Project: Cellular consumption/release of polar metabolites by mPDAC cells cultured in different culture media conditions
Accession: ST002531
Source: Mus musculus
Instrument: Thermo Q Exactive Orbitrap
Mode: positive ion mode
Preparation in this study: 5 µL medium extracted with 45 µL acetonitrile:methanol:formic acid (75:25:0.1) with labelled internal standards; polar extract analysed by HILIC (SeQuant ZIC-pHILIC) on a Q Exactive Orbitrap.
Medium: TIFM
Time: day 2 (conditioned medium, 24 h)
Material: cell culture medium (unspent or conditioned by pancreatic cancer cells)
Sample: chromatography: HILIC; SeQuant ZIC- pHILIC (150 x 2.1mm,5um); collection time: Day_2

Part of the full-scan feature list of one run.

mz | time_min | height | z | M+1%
216.328 | 10.81 | 1.8e5 | - | -
255.147 | 10.83 | 7.7e5 | - | -
234.026 | 10.83 | 7.4e5 | - | -
321.151 | 10.83 | 5.2e5 | - | -
260.062 | 10.83 | 2.7e5 | - | -
469.809 | 10.83 | 2.6e5 | - | -
642.173 | 10.83 | 2.5e5 | - | -
250.891 | 10.83 | 2.2e5 | - | -
423.080 | 10.83 | 2.1e5 | - | -
320.607 | 10.83 | 1.8e5 | - | -
173.137 | 10.83 | 1.8e5 | - | -
149.337 | 10.83 | 1.7e5 | - | -
395.815 | 10.83 | 1.7e5 | - | -
86.032 | 10.83 | 1.5e5 | - | -
221.040 | 10.83 | 1.5e5 | - | -
152.945 | 10.83 | 1.5e5 | - | -
80.151 | 10.83 | 1.4e5 | - | -
212.106 | 10.84 | 8.5e5 | - | -
109.124 | 10.84 | 6.1e5 | - | -
112.157 | 10.84 | 5.2e5 | - | -
261.021 | 10.84 | 2.0e5 | - | -
168.776 | 10.84 | 1.9e5 | - | -
166.961 | 10.84 | 1.8e5 | - | -
360.173 | 10.84 | 1.8e5 | - | -
158.611 | 10.84 | 1.6e5 | - | -
81.562 | 10.84 | 1.5e5 | - | -
71.804 | 10.84 | 1.3e5 | - | -
78.775 | 10.84 | 1.2e5 | - | -
74.097 | 10.86 | 5.2e5 | - | -
638.015 | 10.86 | 3.8e5 | - | -
753.774 | 10.86 | 2.9e5 | - | -
305.147 | 10.86 | 2.6e5 | - | -
159.502 | 10.86 | 2.4e5 | - | -
320.035 | 10.86 | 2.3e5 | - | -
216.015 | 10.86 | 2.2e5 | - | -
271.361 | 10.86 | 2.2e5 | - | -
211.764 | 10.86 | 1.9e5 | - | -
162.563 | 10.86 | 1.7e5 | - | -
79.115 | 10.86 | 1.1e5 | - | -
104.079 | 10.88 | 9.3e5 | - | -
